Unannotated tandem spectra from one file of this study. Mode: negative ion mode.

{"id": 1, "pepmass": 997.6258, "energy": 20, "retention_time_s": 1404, "m_z": [255.233,305.249,452.278,453.282,502.294,503.297], "rel": [18,8,100,11,31,4]}

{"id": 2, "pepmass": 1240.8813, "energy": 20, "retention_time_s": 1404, "m_z": [255.233,480.309,481.312,540.330,685.528,686.531,745.550], "rel": [7,54,8,6,100,24,4]}

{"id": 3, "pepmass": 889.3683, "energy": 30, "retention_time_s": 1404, "m_z": [121.030,127.113,134.037,149.025,206.960,215.059,233.155,277.145,278.148,445.320], "rel": [4,6,13,9,11,8,6,100,8,6]}

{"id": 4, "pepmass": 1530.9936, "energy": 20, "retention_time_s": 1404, "m_z": [255.233,480.309,481.312,540.330], "rel": [10,100,15,19]}

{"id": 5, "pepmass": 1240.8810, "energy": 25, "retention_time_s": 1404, "m_z": [168.043,255.233,327.233,480.309,481.312,685.528,686.531], "rel": [6,27,6,42,6,100,24]}

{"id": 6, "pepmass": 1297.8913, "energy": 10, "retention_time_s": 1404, "m_z": [480.309,540.330,541.334,802.559,803.564], "rel": [16,100,15,20,5]}

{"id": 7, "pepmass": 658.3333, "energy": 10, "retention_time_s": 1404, "m_z": [112.985,658.332], "rel": [100,4]}

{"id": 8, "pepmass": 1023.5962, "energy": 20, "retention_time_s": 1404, "m_z": [448.307,526.294,527.296,528.263,529.266], "rel": [5,5,6,100,8]}

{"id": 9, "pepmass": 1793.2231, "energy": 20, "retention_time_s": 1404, "m_z": [255.233,480.309,481.312,540.330,541.333,742.538,743.542], "rel": [13,100,30,15,6,6,4]}

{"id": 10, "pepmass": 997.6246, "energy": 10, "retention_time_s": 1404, "m_z": [452.278,453.281,502.293,503.296], "rel": [100,12,65,9]}

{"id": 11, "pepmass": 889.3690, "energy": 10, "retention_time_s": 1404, "m_z": [277.144,409.235,593.335,741.351,742.354,889.367], "rel": [34,4,19,84,16,100]}

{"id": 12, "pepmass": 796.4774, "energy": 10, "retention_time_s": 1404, "m_z": [277.145,278.149,504.310,796.476], "rel": [100,9,13,26]}

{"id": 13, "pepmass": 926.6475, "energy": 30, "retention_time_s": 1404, "m_z": [112.986,224.070,255.233,256.237,431.317,432.320,480.309,481.312], "rel": [6,6,100,9,66,11,29,4]}

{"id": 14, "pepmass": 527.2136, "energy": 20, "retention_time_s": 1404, "m_z": [303.232,329.248,480.310,527.213], "rel": [1,1,1,100]}

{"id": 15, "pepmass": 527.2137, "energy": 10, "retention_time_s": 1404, "m_z": [480.309,527.213], "rel": [1,100]}

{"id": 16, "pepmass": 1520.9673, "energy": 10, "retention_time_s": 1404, "m_z": [480.309,530.301,531.305], "rel": [17,100,12]}

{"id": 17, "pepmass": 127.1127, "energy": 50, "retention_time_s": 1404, "m_z": [55.019,69.034], "rel": [80,100]}

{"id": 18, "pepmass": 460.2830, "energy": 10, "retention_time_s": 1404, "m_z": [459.248,460.253,460.283], "rel": [2,1,100]}

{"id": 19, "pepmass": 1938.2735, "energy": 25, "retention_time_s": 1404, "m_z": [255.233,256.236,452.278,453.281], "rel": [44,10,100,34]}

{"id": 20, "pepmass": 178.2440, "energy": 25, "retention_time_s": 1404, "m_z": [59.013,79.957,80.965,83.930,93.034,98.061,134.061,136.007,151.076], "rel": [17,86,48,8,19,8,100,9,14]}

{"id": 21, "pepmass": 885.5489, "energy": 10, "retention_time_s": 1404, "m_z": [112.986,885.547], "rel": [4,100]}

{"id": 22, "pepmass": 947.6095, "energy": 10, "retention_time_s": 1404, "m_z": [452.277,453.281,947.608], "rel": [100,10,5]}

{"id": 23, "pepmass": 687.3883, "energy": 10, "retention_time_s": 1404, "m_z": [277.144,409.235,410.239], "rel": [4,100,9]}

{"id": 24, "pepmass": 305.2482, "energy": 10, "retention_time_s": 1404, "m_z": [305.248], "rel": [100]}

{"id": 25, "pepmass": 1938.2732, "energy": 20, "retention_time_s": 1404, "m_z": [255.233,452.278,453.281], "rel": [7,100,34]}

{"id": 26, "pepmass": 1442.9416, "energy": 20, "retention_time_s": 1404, "m_z": [255.233,452.278,453.281,480.309], "rel": [8,100,12,16]}

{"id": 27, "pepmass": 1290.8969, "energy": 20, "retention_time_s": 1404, "m_z": [305.249,530.325,531.328,591.351,685.528,686.531,687.536], "rel": [8,51,21,4,100,62,5]}

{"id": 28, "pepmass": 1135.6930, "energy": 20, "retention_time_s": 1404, "m_z": [305.248,530.324,531.328,590.346], "rel": [10,100,16,6]}

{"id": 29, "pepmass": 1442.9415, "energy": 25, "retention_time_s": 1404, "m_z": [255.233,256.236,452.278,453.281,480.309], "rel": [50,5,100,12,13]}

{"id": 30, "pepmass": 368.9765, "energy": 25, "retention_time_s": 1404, "m_z": [118.993,168.989,218.986,368.976], "rel": [11,100,18,39]}

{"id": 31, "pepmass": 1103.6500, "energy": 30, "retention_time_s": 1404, "m_z": [112.985,255.233,480.309], "rel": [100,13,8]}

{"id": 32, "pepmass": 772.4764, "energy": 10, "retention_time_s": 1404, "m_z": [277.144,278.148,480.309,772.476], "rel": [100,9,11,32]}

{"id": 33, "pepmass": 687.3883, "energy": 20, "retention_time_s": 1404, "m_z": [152.995,277.144,409.236,410.239], "rel": [22,6,100,9]}

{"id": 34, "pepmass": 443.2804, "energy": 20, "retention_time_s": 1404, "m_z": [442.263,443.280], "rel": [1,100]}

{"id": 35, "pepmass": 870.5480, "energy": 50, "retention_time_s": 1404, "m_z": [68.997,78.960,112.987,183.013,255.234,279.234,323.223,325.185], "rel": [13,15,100,5,8,15,4,42]}

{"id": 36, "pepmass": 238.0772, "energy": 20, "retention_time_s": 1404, "m_z": [96.960,98.956,159.081,223.028,238.077], "rel": [45,2,2,4,100]}

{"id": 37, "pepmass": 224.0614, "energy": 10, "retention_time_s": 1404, "m_z": [78.959,224.061], "rel": [1,100]}

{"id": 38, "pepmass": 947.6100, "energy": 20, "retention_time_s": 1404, "m_z": [255.233,452.278,453.281], "rel": [19,100,11]}

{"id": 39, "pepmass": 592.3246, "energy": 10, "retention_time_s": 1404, "m_z": [531.327,532.302,533.306,592.322], "rel": [39,100,19,85]}

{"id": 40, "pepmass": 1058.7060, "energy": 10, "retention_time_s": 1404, "m_z": [277.146,278.149], "rel": [100,8]}

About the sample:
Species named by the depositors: Homo sapiens
Project: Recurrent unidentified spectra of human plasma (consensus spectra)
